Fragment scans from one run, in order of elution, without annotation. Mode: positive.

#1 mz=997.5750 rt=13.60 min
m/z (Th):
510.282,509.279,511.285,511.109,375.153,432.220,461.032,489.211,887.835,260.198
intensity:
9999,5268,5200,433,336,266,247,228,214,210

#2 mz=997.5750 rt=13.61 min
m/z (Th):
510.345,509.331,511.280,940.559,941.567,971.190,958.636,951.807,803.553,817.214,942.624,978.677,819.050,979.363,975.435
intensity:
9999,6586,4799,2529,1669,895,748,641,601,415,363,355,276,230,203

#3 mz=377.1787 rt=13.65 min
m/z (Th):
321.115,377.178,265.052,320.112,264.050,263.046,319.109
intensity:
9999,6118,3820,3276,2959,801,238

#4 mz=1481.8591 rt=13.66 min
m/z (Th):
995.693,1426.042,1472.169,1464.581,939.452,1371.577,993.576,1426.824,736.537,1248.265,1033.915,1224.668
intensity:
9999,4973,4104,2176,1810,1344,1114,950,906,648,594,357

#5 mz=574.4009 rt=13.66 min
m/z (Th):
487.325,431.276,556.479,557.295,568.047,566.179,565.396,547.168,488.368,516.413,539.078,325.186,433.307,521.173,529.905,389.286,552.242,546.322,258.050,455.499,295.758,544.429
intensity:
9999,1997,1837,1763,1389,1379,1300,1293,1247,1111,1016,981,709,703,670,528,525,518,450,437,410,392

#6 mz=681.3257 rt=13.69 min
m/z (Th):
625.297,194.967,619.437,667.046,654.182,639.993
intensity:
9999,8074,6530,5149,3748,1774

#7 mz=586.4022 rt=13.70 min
m/z (Th):
526.326,487.402,569.399,525.288,545.322,568.362,527.407,261.040,431.312,567.590,530.267,528.225,551.396,415.244,543.568,577.447,549.267,550.356,413.380,440.394,321.109,455.376
intensity:
9999,8207,7240,5634,4240,3896,2885,1589,1255,1039,981,900,642,638,587,509,472,455,431,413,375,370

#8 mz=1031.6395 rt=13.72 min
m/z (Th):
975.527,976.560,974.605,1013.772,1014.788,973.595,527.900,963.490,529.284,631.561,996.260,918.706,920.650,919.417,851.304,923.990,763.563,847.602,900.577,687.387,531.378,548.367
intensity:
9999,2917,2435,1622,914,771,614,523,491,447,411,396,345,338,317,289,287,280,231,228,224,214

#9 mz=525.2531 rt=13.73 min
m/z (Th):
405.315,375.150,342.223,337.017,216.893,299.066,318.690,177.960,306.122,259.844,116.045,299.245,101.106,188.959,126.959
intensity:
9999,5722,4558,4489,4484,4214,4057,3998,3900,3743,3574,3539,3474,3459,3417

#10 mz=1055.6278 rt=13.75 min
m/z (Th):
547.338,999.425,995.586,757.542,1011.467,996.876,569.212,488.244,669.289,1005.295,967.423,941.505,639.448,1033.925,1013.896,1040.601,527.435,572.026,1027.395,819.280,1038.733,983.529
intensity:
9999,3181,2124,1874,1192,1031,986,879,814,779,742,705,673,662,660,658,653,626,626,610,558,548

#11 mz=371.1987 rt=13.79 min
m/z (Th):
215.034,158.998,165.077,315.150,271.233,353.172,151.165,355.127,362.425,279.345
intensity:
9999,3518,829,549,409,402,338,323,279,262

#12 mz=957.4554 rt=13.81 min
m/z (Th):
939.725,509.255,851.290,510.989,471.246,611.243,939.007,531.302,897.430,941.214,852.411,914.556,708.238,917.536,913.834,790.142,757.056,587.222,869.470,925.798,902.658,643.313
intensity:
9999,6723,5297,4892,4689,3755,3628,2575,2444,2306,1977,1977,1909,1669,1658,1637,1627,1603,1505,1476,1401,1340

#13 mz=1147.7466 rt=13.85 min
m/z (Th):
923.261,1111.015,1142.634,1126.451,661.290,1145.434,1087.490,1109.906,957.558,1105.640,1133.827,531.240,1136.956,1131.175,1124.963,616.098,1017.283,1123.460,839.530,956.842,1132.278,1122.508
intensity:
9999,8357,8216,7969,7856,7626,7120,6512,6169,6046,5849,5601,4752,4735,4268,4001,3650,3495,3385,3315,3127,3023

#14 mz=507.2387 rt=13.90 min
m/z (Th):
490.307,489.312,498.737,451.213,447.130,491.147,181.133
intensity:
9999,1481,661,263,237,222,220

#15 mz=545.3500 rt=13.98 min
m/z (Th):
184.027,527.339,526.434,185.056,528.210,485.386,510.245,425.776
intensity:
9999,7387,3955,1390,1254,417,333,226

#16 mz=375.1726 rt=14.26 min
m/z (Th):
319.109,263.047,375.172
intensity:
9999,5834,4340

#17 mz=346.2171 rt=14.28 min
m/z (Th):
311.208,207.159,274.209,303.200,304.230,288.091,228.098,329.735,174.150,223.270,282.983,253.064,133.063,212.933,234.177,101.991,189.132,147.035,108.027,152.100,206.260,260.738
intensity:
9999,7306,2164,1895,1862,1647,1140,989,915,908,826,794,783,748,610,378,364,350,348,335,332,301

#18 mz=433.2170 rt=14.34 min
m/z (Th):
98.984,193.101,210.950,208.953,105.034,433.215,377.091,115.054,244.997,321.028,147.117,320.920,212.947
intensity:
9999,5605,1878,1379,1252,1179,603,533,484,337,294,229,201

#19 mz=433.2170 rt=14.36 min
m/z (Th):
320.887,415.184,322.878,377.167,309.170,104.980,318.797,210.935,208.999,321.992,376.246,313.126,323.938,320.047,193.079,416.295,279.239,311.153
intensity:
9999,8861,6122,3652,2639,1935,972,834,822,759,713,707,559,520,412,280,238,231

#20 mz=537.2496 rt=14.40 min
m/z (Th):
149.045,300.062,281.051,282.051,299.061,419.852,345.976,322.915,150.043,167.055,360.028,344.976,221.084,342.018,416.034,327.967,360.838,304.904,263.902,478.866,222.086,223.064
intensity:
9999,9315,8241,7851,7397,6137,3659,2470,2031,2016,1772,1771,1741,1631,1617,1570,1451,1380,1069,823,811,803

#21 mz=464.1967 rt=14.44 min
m/z (Th):
447.233,408.222,446.106,387.284,407.145,455.439,371.241,171.128,433.254,429.402,405.275,427.483,418.205,378.930,354.341,404.438,400.833,403.711,423.271,449.170,375.125,387.931
intensity:
9999,5695,4852,2180,2167,2034,1711,1278,1237,1073,1057,963,929,851,801,698,697,676,654,654,632,600

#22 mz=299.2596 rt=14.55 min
m/z (Th):
281.180,253.198,199.066,282.261,221.176,263.194,169.046,283.144,241.091,243.207,219.089,211.070,159.130,156.962,279.275,239.050,229.191,264.144,271.223,210.206,183.208,197.095
intensity:
9999,7201,4907,4550,2505,1510,1495,1393,1356,1254,1238,1094,1019,951,814,804,766,747,622,592,569,560

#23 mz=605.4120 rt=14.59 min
m/z (Th):
265.256,587.311,588.373,547.233,545.331,267.204,573.427,321.190,583.003,531.459,495.025,559.488,574.972,542.183,591.263,561.617,247.259,327.305,530.424,506.112,249.235,135.115
intensity:
9999,7327,4962,3787,2357,1956,1900,1856,1559,1530,1303,1269,1268,1170,1138,1082,927,860,802,696,660,648

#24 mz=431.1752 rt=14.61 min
m/z (Th):
335.148,375.105,271.188,319.005,320.899,215.100,279.107,241.137,353.182,243.108,159.094,223.036,208.945
intensity:
9999,9354,3640,2945,2065,1452,1450,1161,831,613,424,329,211

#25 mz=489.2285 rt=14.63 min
m/z (Th):
433.213,432.251,471.333,480.810,472.413,377.293,400.987,429.240,444.690,404.049,353.214,376.260,431.343,215.167,453.086,213.198,457.316,356.323,424.802,349.288,443.177,391.369
intensity:
9999,3444,2502,2191,1669,1144,919,729,572,540,538,531,504,467,413,350,343,323,311,264,259,245

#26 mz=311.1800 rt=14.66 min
m/z (Th):
207.047,233.124,181.062,293.186,219.165,205.109,167.035,129.054,117.152,193.137,275.206,265.242,131.113,283.227
intensity:
9999,4787,3008,1554,566,468,453,391,363,282,264,255,241,235

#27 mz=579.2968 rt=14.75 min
m/z (Th):
433.154,465.180,387.192,523.164,331.130,409.117,393.087,337.023,377.091,117.010,145.101,467.102,515.347,122.071,239.047,415.140,369.183,359.079,95.086,353.062,296.739,109.101
intensity:
9999,9950,7436,4670,3398,2088,1994,1963,1590,1374,705,682,455,442,381,341,327,305,287,245,230,220

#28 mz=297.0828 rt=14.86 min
m/z (Th):
279.201,281.026,219.053,261.279,280.194,169.177,205.149,193.120,181.039,251.217,141.067
intensity:
9999,6542,2988,594,321,257,245,236,233,229,224

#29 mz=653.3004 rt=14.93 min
m/z (Th):
597.233,635.252,543.239,636.382,590.048,581.330,593.397,541.073,617.159,595.275,465.334,570.111,523.189,258.055,609.189,495.292,567.857,467.344,222.917,238.983,576.934,429.358
intensity:
9999,4213,1980,1230,1090,1002,912,827,706,600,492,451,440,418,404,390,387,366,283,269,259,247

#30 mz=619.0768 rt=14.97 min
m/z (Th):
601.047,573.452,574.634,559.611,531.656,291.290,601.895,563.127,583.081,488.094,155.020,221.119,456.370,576.488,556.829,560.408,177.124,556.078,335.258,323.364,577.143,184.067
intensity:
9999,5356,1235,734,488,472,432,425,422,411,399,352,334,313,307,297,285,278,269,264,260,244

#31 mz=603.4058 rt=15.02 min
m/z (Th):
545.365,585.497,138.960,586.355,341.186,559.150,594.480
intensity:
9999,1177,538,251,218,215,208

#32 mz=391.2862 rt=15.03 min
m/z (Th):
279.138,148.928,261.078,113.135,373.325,166.972,335.192,313.160,195.152,331.161,347.041
intensity:
9999,8539,3249,2632,2234,1561,1557,1252,495,480,319

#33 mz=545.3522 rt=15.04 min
m/z (Th):
184.073,185.076,104.107,500.146,105.110,96.976,363.997,487.277,320.285,108.149,119.145,245.735,336.873
intensity:
9999,1837,1306,528,427,357,357,349,343,327,308,300,299

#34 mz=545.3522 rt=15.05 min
m/z (Th):
527.402,485.271,184.113,526.614,528.243,500.265,489.249,487.317,486.272,185.136,405.384,513.964,460.561,517.451,457.242,501.165,488.490,536.513,168.147,406.400,509.442,407.454
intensity:
9999,4084,3908,3047,2196,1883,1855,1257,1210,967,956,843,777,762,707,669,624,584,538,538,518,436

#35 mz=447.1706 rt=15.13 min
m/z (Th):
447.173,391.087,335.080,279.126,258.933,271.198,222.954,215.141,176.978,241.094,289.155,429.196,141.085,159.020,431.133,307.242,193.001,392.231
intensity:
9999,4108,3405,1143,795,595,503,442,263,232,214,200,199,169,100,97,89,89

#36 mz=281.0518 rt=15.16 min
m/z (Th):
263.231,225.143,264.225,245.295,95.115,235.114,143.145,175.226,221.123,155.162,206.924,151.164,222.911,220.092,193.911,149.051,199.138,98.115,165.132,169.207,237.175,224.220
intensity:
9999,1179,726,688,637,480,424,396,394,372,372,368,347,295,262,249,233,224,217,210,206,205

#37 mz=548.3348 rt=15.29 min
m/z (Th):
531.416,183.999,530.382
intensity:
9999,9535,3015

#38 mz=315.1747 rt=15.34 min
m/z (Th):
117.060,193.096,297.143,195.069,121.034
intensity:
9999,1810,1209,882,326

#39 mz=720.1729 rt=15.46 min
m/z (Th):
702.394,184.022,660.153,701.477,581.563,635.339,675.756,659.066,617.423,567.053,661.492,657.548,703.383,674.216,710.955,574.387,677.536,291.153,631.807,618.517,431.290,676.496
intensity:
9999,7425,7348,6990,6236,5646,4804,4697,4638,3668,3445,3262,2969,2764,2509,2448,2251,2151,2051,1887,1833,1815

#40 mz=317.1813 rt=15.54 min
m/z (Th):
118.021,117.046,299.173,119.039,194.049,195.170,196.055,193.085,317.183,197.132,256.287,106.135,297.198,257.169,271.208,239.132,122.051,300.192
intensity:
9999,9174,4008,2680,2298,1843,804,802,728,547,343,320,320,307,259,235,234,210

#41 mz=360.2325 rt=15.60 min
m/z (Th):
360.235,343.184,342.132,254.278,300.076,344.864,304.261,325.230,240.304,307.263,166.144,289.009,301.031,239.024,213.071,344.165,316.196,296.304,301.848,221.132,287.219,268.247
intensity:
9999,5873,5458,1357,1351,1097,1072,1067,923,898,856,736,715,697,660,547,516,493,491,480,474,455

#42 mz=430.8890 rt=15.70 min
m/z (Th):
320.862,318.855,208.922,375.141,311.246,210.891,413.233,371.171,412.388,335.228
intensity:
9999,4802,959,780,630,475,441,389,239,229

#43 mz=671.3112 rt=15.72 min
m/z (Th):
653.311,597.292,611.203,627.029,654.311,299.236,615.300,571.585,485.336,551.326,625.259,617.495,639.336,586.431,573.577,429.344,574.249,559.269,636.139,584.934,552.818,635.364
intensity:
9999,1991,1290,929,834,794,726,616,571,532,531,516,460,441,432,364,342,298,269,261,248,241

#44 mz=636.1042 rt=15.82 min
m/z (Th):
618.258,576.222,580.333,579.221,172.086,619.151,575.515,601.191,550.997,184.055,600.361,546.676,592.049,531.488,582.390,577.089,524.233,471.017,590.463,589.164,604.548,402.390
intensity:
9999,8158,4521,3474,3227,1781,1339,1160,614,483,480,413,385,343,324,322,301,275,275,259,254,216

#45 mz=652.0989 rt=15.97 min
m/z (Th):
635.128,634.454,170.941,596.340,591.822,633.256,494.214
intensity:
9999,2071,1225,387,241,225,207

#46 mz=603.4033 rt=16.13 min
m/z (Th):
594.388,545.326,585.294,518.399,503.335,575.209,219.099,559.273,586.406,527.061,587.430,529.712,567.184,560.486,571.244,265.274,505.592,305.238,309.003,581.387,575.818,373.285
intensity:
9999,4537,2654,2039,1777,1310,864,770,615,582,570,549,522,521,458,433,429,417,403,388,380,369

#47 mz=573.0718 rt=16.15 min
m/z (Th):
183.979,555.401,554.369,517.049,556.431,545.095,512.552,513.337,488.351,185.033,515.267,564.085,511.261,514.428,565.177,537.500,427.484,255.203,483.442,536.763,529.459,499.236
intensity:
9999,6113,2719,1949,1581,1367,1350,1216,1011,990,950,824,823,579,541,507,467,465,417,409,395,390

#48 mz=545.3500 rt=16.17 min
m/z (Th):
527.410,485.144,528.321,501.462,459.987,473.726,486.816,510.296,489.151,427.651,518.361,405.335,398.136,517.274,503.466,459.159,329.125,433.309,460.995,389.069,449.474,536.630
intensity:
9999,5511,4549,3829,2498,2491,2407,1927,1887,1548,1541,1398,1384,1329,1280,1244,1098,1052,1048,1041,1036,1002

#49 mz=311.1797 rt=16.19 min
m/z (Th):
233.073,105.040,205.020,167.063,207.045,181.107,293.150,218.979,151.005,193.088,275.280,165.134,195.016,135.062,143.040,137.019,191.156,251.107,123.144
intensity:
9999,1539,1521,1465,1378,1308,1222,728,538,417,415,321,306,281,274,258,238,238,231

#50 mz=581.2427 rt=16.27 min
m/z (Th):
525.180,581.242,393.086,469.117,337.023,239.047,133.086,147.117,295.109,184.073
intensity:
9999,5585,2486,2346,1603,463,446,308,228,211

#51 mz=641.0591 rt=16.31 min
m/z (Th):
584.284,585.292,583.227,623.509,622.498,580.700,556.017,528.384,624.444,597.131,605.406,547.179
intensity:
9999,3166,2505,621,463,463,455,393,266,234,229,225

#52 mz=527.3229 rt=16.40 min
m/z (Th):
510.293,398.120,191.052,454.138,509.518,508.603,519.051,471.200,484.277,467.381
intensity:
9999,4978,4399,4177,1335,257,256,254,253,217

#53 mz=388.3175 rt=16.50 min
m/z (Th):
269.247,223.052,255.232,333.065,133.086,279.114,297.127,318.778,110.094,129.998,167.800,102.932,295.335,375.959,133.926
intensity:
9999,3618,2315,1389,1017,1013,756,472,450,432,423,411,405,405,395

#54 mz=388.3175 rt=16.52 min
m/z (Th):
269.256,371.215,333.222,255.243,370.285,223.128,328.130,330.076,332.376,353.268,279.286,302.162,297.207,230.062,345.018,343.349,246.065,302.953,346.019,235.174,347.215,133.137
intensity:
9999,8935,3569,3493,3313,1111,1099,1046,1028,853,543,532,518,482,469,449,435,428,417,382,319,304

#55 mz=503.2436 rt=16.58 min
m/z (Th):
486.443,485.244,362.250,297.118,367.348,494.726,361.370,459.342,447.207,281.115,444.407,439.984,467.164,415.137,445.368,253.061,495.355,341.167,417.901,475.241,471.392,431.183
intensity:
9999,3381,2173,1891,1166,973,730,662,624,577,544,516,452,447,426,389,381,316,313,310,297,288

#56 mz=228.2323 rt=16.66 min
m/z (Th):
210.165,211.174,193.210,102.133,200.060,184.021,185.075,149.134,220.997,158.162,167.173,124.048,223.975,182.197,151.121,175.211,126.016,100.112,114.085,171.021,111.013,71.073
intensity:
9999,8751,5508,3360,2140,1890,1598,1043,1043,1036,966,963,891,852,822,797,764,595,561,541,530,447

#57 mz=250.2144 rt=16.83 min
m/z (Th):
232.153,233.241,164.978,161.139,180.155,166.132,162.176,179.114,194.118,141.056,144.042,191.110,222.146,124.966,164.043,109.042,111.120,220.835,138.135,192.122,104.018,174.168
intensity:
9999,8710,3112,2431,2422,2335,2313,2101,1481,1448,1400,1288,1229,1152,982,919,853,845,835,829,681,604

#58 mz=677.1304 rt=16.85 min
m/z (Th):
515.318,184.073,220.923,482.020,205.092,350.366,129.953
intensity:
9999,2126,346,337,330,322,311

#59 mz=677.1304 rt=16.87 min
m/z (Th):
515.313,658.651,659.430,620.415,184.085,592.285,662.059,616.492,660.776,621.307,618.514,619.489,557.228,657.031,632.392,600.824,573.551,601.534,633.175,595.520,614.461,631.426
intensity:
9999,6731,5967,2751,2623,2307,2284,2184,2045,1954,1925,1892,1841,1733,1716,1595,1496,1332,1261,1194,1184,1090

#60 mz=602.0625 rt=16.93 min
m/z (Th):
584.556,574.187,583.464,138.082,545.485,573.004,593.099,416.275,557.642,575.425,581.327,527.247,373.707,521.513,544.470,533.243,496.466,566.503,539.623,522.260,546.260,444.755
intensity:
9999,8998,4462,2731,2276,1926,1571,1329,1234,1233,1218,1180,1132,1058,946,937,886,869,868,863,818,758

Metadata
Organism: Homo sapiens
Mass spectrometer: LTQ Orbitrap Velos
Study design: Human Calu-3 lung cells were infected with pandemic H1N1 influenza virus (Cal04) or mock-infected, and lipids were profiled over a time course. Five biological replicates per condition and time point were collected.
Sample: extract: MPLEx chloroform/methanol, organic phase (lipids); material: cultured lung cells, lipid extract; method: lipidomics LC-MS/MS, positive mode, C18 column, LTQ Orbitrap Velos; strain: Calu-3; treatment: mock infection; time: 7 h
Study: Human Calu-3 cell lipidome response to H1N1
